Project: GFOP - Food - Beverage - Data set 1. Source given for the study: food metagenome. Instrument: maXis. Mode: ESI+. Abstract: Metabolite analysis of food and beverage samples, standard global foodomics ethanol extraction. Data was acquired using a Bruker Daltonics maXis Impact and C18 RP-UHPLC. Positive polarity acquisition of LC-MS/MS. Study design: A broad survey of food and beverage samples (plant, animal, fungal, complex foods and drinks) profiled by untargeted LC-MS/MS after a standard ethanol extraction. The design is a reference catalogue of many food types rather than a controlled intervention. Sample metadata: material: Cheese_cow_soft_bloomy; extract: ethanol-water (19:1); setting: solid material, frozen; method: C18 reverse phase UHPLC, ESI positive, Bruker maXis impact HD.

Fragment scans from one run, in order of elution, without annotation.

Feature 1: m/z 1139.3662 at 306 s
strong (>30%): 147.0788 231.1743 234.1124 323.1776 392.2007 410.2144 437.2124 441.3171 491.2702 509.2823 622.3687 640.3795 861.9987 862.4983 863.0016 1055.5916 1118.2642
medium (5-30%): 120.0836 169.1369 217.0869 347.2009 395.2361 409.2157 434.2344 526.2776 550.2993 673.3531 691.3884 736.4267 792.4651 792.9671 922.4828 942.8398 943.1703 1056.5953 1117.9359

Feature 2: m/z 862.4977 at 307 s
strong (>30%): 169.1369 231.1745 338.1410 409.2166 437.2115 441.3146 550.2968 862.4967
medium (5-30%): 70.0670 86.0980 183.1529 197.1320 211.1489 310.2196 324.2341 339.1436 410.2177 438.2140 442.3162 473.2859 522.3010 551.3013 607.3205 615.8818 616.3842 630.8495 631.3512 679.3802 679.8776 711.4053 730.9640 731.4688 735.9218 736.4210 792.4662 792.9681

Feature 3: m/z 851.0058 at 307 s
strong (>30%): 169.1371 211.1486 231.1747 338.1405 409.2156 437.2116 441.3147 550.2975
medium (5-30%): 70.0670 86.0986 170.1404 183.1530 197.1313 232.1784 310.2185 324.2350 339.1444 410.2207 438.2138 442.3187 461.2790 510.8129 517.8193 551.3015 607.3196 615.8845 616.8588 630.8530 631.3561 679.3818 679.8811 683.4125 711.4069 730.9665 735.9216 736.4252

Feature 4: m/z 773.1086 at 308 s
strong (>30%): 150.0614 200.1432 227.1067 228.1386 249.1316 326.1776 342.1872 455.2737 475.2319 583.3338 584.3358 638.3619
medium (5-30%): 120.0828 155.1201 183.1167 197.1323 199.1121 201.1458 217.1375 245.1340 308.2026 368.2103 405.2230 409.2522 427.2778 456.2800 467.2804 472.3012 476.2323 486.2807 516.8180 537.3133 555.3406 620.3525 639.3664 682.4039

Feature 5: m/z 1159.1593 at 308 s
strong (>30%): 227.1077 326.1774 475.2313 583.3344 1057.5587 1058.5615
medium (5-30%): 199.1115 249.1316 327.1798 342.1888 455.2749 472.3015 476.2340 477.2318 584.3384 603.2916 638.3629 809.4312 865.4926 908.5039 1032.6284 1033.6296 1059.5615 1156.6284
weak (<5%): 228.1105 308.2016 409.2521 537.3127 555.3394 585.2804 604.2926 764.4442 866.4982 909.5068 933.5611 1060.5627

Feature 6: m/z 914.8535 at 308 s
strong (>30%): 227.1073 326.1781 340.1678 453.2542 455.2718 475.2314 583.3340 584.3345 638.3608 653.3726
medium (5-30%): 150.0610 197.1327 199.1117 226.1226 249.1315 296.2024 298.1823 342.1866 395.2721 425.2589 427.2801 454.2586 472.3030 476.2328 486.2814 522.2752 537.3110 540.2865 545.8093 555.3411 635.3625 636.3530 654.3747 809.4338 834.4866 908.5032

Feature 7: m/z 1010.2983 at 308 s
strong (>30%): 120.0832 323.1766 392.1992 410.2114 491.2708 640.3784 641.3825
medium (5-30%): 159.1154 187.1114 212.1433 226.1241 231.1727 245.1248 295.1462 295.1807 296.1657 313.1567 367.2393 382.2177 393.1996 394.2128 395.2354 411.2180 492.2722 509.2796 526.2818 527.2897 543.3234 583.3317 673.3497 708.3415 821.4322 908.8230 909.1543 909.4950 909.8304

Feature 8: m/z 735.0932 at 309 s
strong (>30%): 150.0612 227.1065 249.1323 342.1877 455.2729 583.3355 584.3386
medium (5-30%): 70.0677 72.0837 120.0832 169.1369 183.1540 199.1121 211.1482 217.1376 245.1324 308.2017 326.1782 358.2202 367.2216 376.2307 409.2510 415.7484 424.7569 425.2571 427.2780 456.2768 472.3000 475.2317 486.2786 523.8234 537.3105 555.3402 638.3656 650.3987 733.4374

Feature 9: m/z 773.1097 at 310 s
strong (>30%): 150.0611 200.1431 227.1069 249.1325 326.1780 342.1874 455.2735 475.2329 583.3331 584.3386 638.3619
medium (5-30%): 70.0669 72.0823 120.0842 155.1204 169.1365 183.1176 195.1183 197.1322 199.1116 201.1439 217.1382 228.1379 245.1340 308.2030 368.2087 409.2546 427.2780 456.2778 467.2794 472.2999 486.2791 516.8162 537.3121 620.3495 639.3618

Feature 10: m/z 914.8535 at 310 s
strong (>30%): 227.1066 326.1768 340.1674 342.1877 453.2522 455.2740 475.2300 583.3361 584.3386 638.3610 653.3741
medium (5-30%): 150.0615 173.1304 197.1334 199.1124 217.1366 226.1216 249.1328 296.2015 298.1826 313.1554 425.2586 454.2565 472.3023 476.2349 537.3088 540.2848 545.8065 555.3415 635.3593 636.3511 639.3664 654.3778 809.4301 834.4869 908.5019

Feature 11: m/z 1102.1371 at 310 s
strong (>30%): 326.1767 475.2314 583.3348 1057.5581
medium (5-30%): 199.1116 227.1070 249.1317 327.1802 342.1879 455.2735 472.3013 476.2336 477.2332 584.3369 603.2927 638.3627 751.4496 908.5042 1046.6465 1047.6460 1058.5623 1059.5623
weak (<5%): 228.1087 298.1828 355.1672 555.3398 573.3611 585.2825 650.3981 682.4059 752.4503 809.4355 810.4351 909.5070 1027.6108 1032.6277

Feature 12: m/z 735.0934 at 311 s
strong (>30%): 150.0619 199.1117 217.1375 227.1070 342.1870 455.2723 583.3340 584.3382
medium (5-30%): 70.0677 120.0836 169.1383 183.1528 211.1483 219.1527 245.1338 247.1485 249.1304 308.2034 326.1765 358.2206 367.2221 409.2492 415.7514 424.7554 427.2778 456.2770 472.2994 474.2868 475.2310 486.2802 523.8261 537.3111 555.3380 638.3617 650.3980 733.4324

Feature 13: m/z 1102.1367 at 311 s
strong (>30%): 227.1072 326.1769 475.2309 583.3345 1057.5586
medium (5-30%): 199.1110 249.1315 327.1797 342.1875 455.2737 472.3006 476.2350 477.2290 584.3380 603.2902 638.3631 751.4485 752.4509 809.4312 908.5024 1046.6418 1047.6459 1058.5618 1059.5625
weak (<5%): 228.1097 298.1825 409.2147 457.2193 537.3096 555.3378 585.2829 650.4002 682.4045 909.5072 947.5735 1032.6288

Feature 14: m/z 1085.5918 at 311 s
strong (>30%): 120.0833 187.1474 219.1380 323.1772 392.1996 395.2365 410.2118 491.2706 526.2795 640.3774 673.3497 840.4978
medium (5-30%): 201.1265 212.1432 215.1426 226.1229 295.1453 296.1641 332.2237 367.2401 382.2161 393.2021 481.2868 492.2718 509.2816 527.2855 622.3686 641.3798 841.5021 922.4778 942.8419 943.1743 998.0322 998.2823 998.5368 1074.2522

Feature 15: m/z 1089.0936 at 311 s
strong (>30%): 120.0831 323.1780 392.2003 395.2350 410.2114 491.2690 509.2816 640.3780 840.4973
medium (5-30%): 187.1483 201.1277 212.1441 219.1385 226.1238 278.1549 295.1474 295.1823 296.1661 324.1800 332.2247 393.2018 411.2150 481.2873 492.2743 526.2801 527.2867 622.3674 641.3817 673.3487 809.3954 841.5008 922.4798 942.8425 943.1743 1074.2506 1074.5824

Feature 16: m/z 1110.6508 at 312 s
strong (>30%): 326.1774 475.2304 583.3359 1057.5574
medium (5-30%): 120.0828 199.1115 227.1067 249.1314 298.1826 327.1799 342.1875 455.2743 472.2998 476.2343 477.2316 584.3374 603.2909 638.3642 751.4506 809.4356 908.5033 1032.6252 1046.6443 1058.5602 1059.5593
weak (<5%): 183.1538 197.1322 211.1483 392.1988 410.2138 456.2758 555.3394 682.4074 752.4487 909.5054 1047.6466

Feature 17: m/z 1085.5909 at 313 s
strong (>30%): 120.0833 187.1490 219.1389 323.1787 392.2000 395.2368 410.2121 491.2704 509.2821 526.2767 640.3785 673.3469 840.4964
medium (5-30%): 86.0978 201.1264 215.1428 226.1228 245.1915 278.1545 295.1456 296.1655 332.2263 367.2408 382.2156 393.2000 411.2132 481.2854 492.2735 622.3697 641.3840 841.5000 942.5071 942.8407 943.1773 943.5148 1074.5854

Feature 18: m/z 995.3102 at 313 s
strong (>30%): 213.1631 227.1073 326.1786 455.2740 475.2300 583.3350 584.3369 638.3635
medium (5-30%): 120.0839 136.0790 169.1371 185.1680 197.1331 199.1110 217.1376 245.1327 249.1310 296.2018 298.1811 308.2040 340.1692 342.1886 376.2302 391.2395 392.2011 395.2726 409.2504 476.2347 537.3123 620.3513 809.4326 834.4851 908.5051 944.5250 945.0261 945.5308

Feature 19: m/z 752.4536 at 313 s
strong (>30%): 86.0985 231.1747 233.1696 261.1651 374.2513
medium (5-30%): 70.0672 118.0883 120.0832 136.0784 169.1369 181.1005 183.1534 197.1315 211.1485 232.1781 234.1721 249.1645 258.1133 262.1682 277.1605 292.1343 324.2338 375.2535 404.7366 405.2232 421.1804 441.3157 509.3255 534.2670 537.3168 654.3854 665.3779 666.3820 683.4127 711.4083 712.4078

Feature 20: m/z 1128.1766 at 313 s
strong (>30%): 261.1649 374.2511 794.4228 1128.1763
medium (5-30%): 211.1483 231.1752 233.1696 258.1135 262.1682 292.1349 375.2545 405.2210 421.1801 441.3161 442.3178 509.3224 534.2664 537.3182 665.3785 666.3781 681.3374 766.4289 795.4265 898.5678 990.5485 1012.5895 1013.0915 1013.5927 1069.1335 1069.6338 1070.1355 1094.6941 1103.6351
weak (<5%): 941.0528 941.5532 1104.6383

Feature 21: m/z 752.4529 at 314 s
strong (>30%): 86.0986 231.1750 233.1697 261.1647 374.2513
medium (5-30%): 70.0672 118.0883 120.0827 136.0786 169.1368 181.1007 183.1534 197.1327 211.1478 230.1180 232.1779 234.1726 249.1645 258.1133 262.1682 277.1598 292.1352 324.2341 375.2549 405.2234 421.1799 441.3162 509.3235 534.2682 537.3167 654.3830 665.3785 666.3837 683.4086 711.4089 712.4067

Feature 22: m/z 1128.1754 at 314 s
strong (>30%): 261.1648 374.2511 794.4232 1128.1753
medium (5-30%): 136.0779 211.1487 233.1693 258.1128 262.1683 292.1348 375.2544 405.2211 421.1800 441.3157 442.3180 509.3223 534.2667 537.3168 665.3793 666.3755 681.3379 766.4268 795.4263 796.4295 898.5683 941.5515 990.5475 1012.5897 1013.0918 1013.5928 1069.1335 1069.6342 1070.1360 1094.6915 1095.6964 1103.6355

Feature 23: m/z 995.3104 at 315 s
strong (>30%): 120.0834 136.0789 169.1363 173.1330 197.1323 213.1627 217.1385 226.1242 227.1069 245.1334 249.1326 296.2005 323.1779 326.1769 340.1687 342.1876 392.2006 410.2122 453.2536 455.2711 475.2316 583.3350 638.3635 640.3747 944.5256 945.0288
medium (5-30%): 199.1109 201.1271 308.2033 395.2393 476.2391 491.2700 526.2828 537.3095 584.3331 742.3860

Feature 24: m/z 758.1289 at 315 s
strong (>30%): 86.0992 120.0826 231.1754 233.1691 261.1652 374.2507
medium (5-30%): 70.0663 121.0859 136.0781 169.1370 183.1516 187.1471 197.1308 211.1502 227.1771 234.1737 249.1655 258.1117 262.1685 277.1578 292.1360 375.2531 405.2220 421.1786 441.3107 537.3146 665.3794 711.4115 712.4194 741.9578

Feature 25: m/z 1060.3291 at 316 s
strong (>30%): 120.0830 201.1268 219.1371 323.1783 392.2005 393.2021 410.2122 491.2694 509.2809 526.2765 622.3674 821.4323 840.4980 841.5014
medium (5-30%): 86.0989 173.1314 187.1113 217.1393 226.1230 245.1319 295.1455 295.1823 332.2253 395.2371 411.2159 481.2862 492.2737 527.2890 673.3434 708.3450 709.3984 908.8245 909.1539 909.4923 1040.5673 1040.9060

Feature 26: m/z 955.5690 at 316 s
strong (>30%): 120.0820 136.0786 169.1367 181.1007 197.1316 211.1490 223.1608 251.1552 259.2057 292.1353 421.1810 825.9730 955.5685
medium (5-30%): 70.0667 86.0977 183.1521 187.1463 217.1386 226.1241 293.1389 296.1699 310.2180 323.1763 324.2366 326.1760 392.1992 395.2356 422.1820 526.2800 583.3318 672.4248 730.3917 745.4856 826.4695 882.5084 883.5082

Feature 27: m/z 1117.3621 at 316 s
strong (>30%): 323.1778 392.1985 410.2118 491.2669 640.3767
medium (5-30%): 120.0831 159.1167 173.1311 187.1092 187.1492 197.1335 201.1269 212.1438 215.1430 226.1226 231.1771 245.1332 278.1553 295.1820 296.1687 310.2173 377.2292 382.2171 393.1966 395.2341 411.2152 481.2861 492.2728 509.2809 526.2811 527.2817 543.3217 622.3644 641.3809 673.3475 840.4980

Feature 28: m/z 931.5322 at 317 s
strong (>30%): 70.0672 86.0987 101.0726 120.0842 129.1038 136.0784 143.1205 169.1372 171.1151 183.1526 197.1322 211.1481 226.1225 231.1745 233.1322 245.1225 258.1136 261.1274 278.1556 292.1339 367.2410 395.2350 421.1775 441.3156 613.8136 615.8820 649.3344 649.8336 722.8678 723.3685 734.3873 779.4113 779.9124 835.9509 836.4529 864.4630

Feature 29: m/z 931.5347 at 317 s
strong (>30%): 86.0982 120.0835 136.0781 143.1208 169.1372 183.1545 197.1325 211.1478 226.1243 231.1756 233.1338 245.1197 583.3327 649.3378
medium (5-30%): 70.0666 84.0457 101.0741 129.1052 171.1152 217.0883 217.1384 258.1137 261.1295 278.1555 292.1363 296.1667 340.1708 367.2419 395.2358 441.3147 455.2717 649.8323 722.8692 779.4155 827.4414 835.9522

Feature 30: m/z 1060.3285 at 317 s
strong (>30%): 120.0826 201.1267 219.1373 323.1783 392.1995 395.2349 410.2105 491.2709 526.2799 821.4272 840.4943 841.4998
medium (5-30%): 136.0778 173.1315 212.1463 217.1373 226.1227 227.1039 278.1568 296.1639 296.2029 300.1954 324.1799 393.2051 458.1940 481.2810 492.2740 509.2769 527.2869 583.3339 622.3676 638.3510 673.3455 708.3430 909.1610 909.4949

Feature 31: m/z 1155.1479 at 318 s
strong (>30%): 86.0985 120.0834 136.0778 169.1371 183.1528 197.1321 211.1492 231.1746 278.1540 292.1349 395.2361 421.1801 441.3142 526.2796 673.3484 730.9673 731.4675 809.3918 872.7937 922.4761 942.5073 942.8401 943.1744 943.5114 1041.2273 1073.9148 1074.2512 1074.5813 1074.9175 1094.6918 1117.5984 1117.9319 1118.2638 1118.5986 1151.7157 1152.7152

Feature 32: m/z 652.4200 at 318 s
strong (>30%): 120.0828 233.1693 261.1653
medium (5-30%): 86.0985 234.1722 245.1934 262.1681 279.1731 374.2529 392.2609 408.2354 409.2394 521.3207
weak (<5%): 121.0855 132.1054 199.1850 227.1796 233.1290 261.1266 280.1758 295.1483 329.2319 375.2485 393.2663 493.3289 652.4134

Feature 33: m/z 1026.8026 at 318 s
strong (>30%): 120.0833 136.0785 231.1749
medium (5-30%): 86.0986 129.1054 169.1367 183.1521 197.1312 211.1480 217.0856 226.1235 258.1143 278.1571 292.1345 296.1660 310.2178 354.2216 367.2387 377.2252 395.2387 421.1802 441.3148 526.2805 673.3508 676.3937 676.8950 730.9636 731.4664 809.3965 872.7956 922.4829 942.5045 942.8398 943.1768 943.5076

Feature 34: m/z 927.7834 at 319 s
strong (>30%): 120.0831 136.0789 169.1369 245.1199 278.1555
medium (5-30%): 70.0672 86.0988 101.0727 104.0553 121.0873 129.1054 181.1006 183.1526 189.0893 195.1164 197.1337 211.1476 217.0859 217.1374 226.1227 231.1741 258.1136 292.1353 296.1670 354.2228 367.2419 395.2350 421.1799 441.3133 526.2802 583.3373 616.3814 707.3822 732.9390 871.4960 922.4804

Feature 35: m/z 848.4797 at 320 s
strong (>30%): 120.0818 227.1060 326.1761 491.2566 492.2610
medium (5-30%): 86.0998 110.0730 129.1049 136.0787 166.0906 169.1373 197.1348 199.1113 200.1452 201.1281 217.1365 226.1168 228.1087 245.1185 265.1621 278.1539 296.1667 298.1832 323.1747 395.2319 471.2336 473.2599 481.2903 571.2946 638.3542 716.4105 716.9060 735.3796 736.3770 791.4690 807.4195

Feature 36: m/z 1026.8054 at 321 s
strong (>30%): 120.0832 136.0787 169.1364 231.1740 278.1549 296.1671 395.2350 942.8427
medium (5-30%): 86.0973 101.0727 104.0537 129.1041 183.1524 197.1317 211.1479 217.0844 226.1226 258.1116 292.1348 354.2199 367.2404 421.1793 441.3163 526.2772 616.3898 673.3491 676.3971 707.3857 730.9634 731.4659 831.4944 872.7941 922.4795 942.5083 943.1711 943.5117

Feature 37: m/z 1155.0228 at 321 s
strong (>30%): 86.0983 120.0830 136.0782 169.1371 197.1333 211.1492 231.1742 292.1357 296.1645 367.2403 395.2382 441.3161 526.2750 615.8788 730.9669 731.4686 872.7943 922.4785 942.5057 942.8378 943.1756 943.5079 1073.9167 1074.2548 1074.5819 1094.6899 1117.9312 1118.2645 1118.6028 1151.7162 1152.7200
medium (5-30%): 226.1227 278.1549 354.2182 421.1795 809.3981

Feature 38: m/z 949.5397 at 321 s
strong (>30%): 120.0831 187.1478
medium (5-30%): 70.0674 86.0988 101.0730 104.0550 129.1047 136.0778 169.1379 173.1329 183.1536 188.1519 197.1310 201.1273 211.1475 215.1435 226.1242 231.1742 245.1178 258.1128 278.1564 292.1351 296.1669 323.1776 367.2434 377.2265 392.2004 395.2366 410.2121 421.1789 441.3170 509.2813 526.2805 676.3929 730.9633 731.4643

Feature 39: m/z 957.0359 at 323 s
strong (>30%): 217.1373 226.1219 227.1066 245.1328 249.1295 326.1774 340.1683 342.1867 365.2255 453.2528 455.2693 475.2292 583.3320 584.3352 638.3624
medium (5-30%): 120.0841 136.0779 187.1465 197.1333 199.1114 263.1428 296.2020 312.1732 337.2328 476.2341 537.3104 609.3516 620.3453 834.4832 864.4698 867.9781 868.4775 871.4902 908.5038 933.5596 934.5623

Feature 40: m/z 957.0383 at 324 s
strong (>30%): 120.0839 227.1076 245.1317 326.1770 340.1663 342.1875 453.2539 475.2314 583.3362 584.3391 638.3589 933.5594
medium (5-30%): 136.0777 150.0609 197.1339 199.1111 217.1382 226.1222 249.1309 263.1431 296.2010 327.1791 365.2245 409.2495 425.2604 455.2717 472.3004 476.2298 537.3113 609.3492 809.4371 834.4865 867.9808 868.4746 871.4890 908.5059
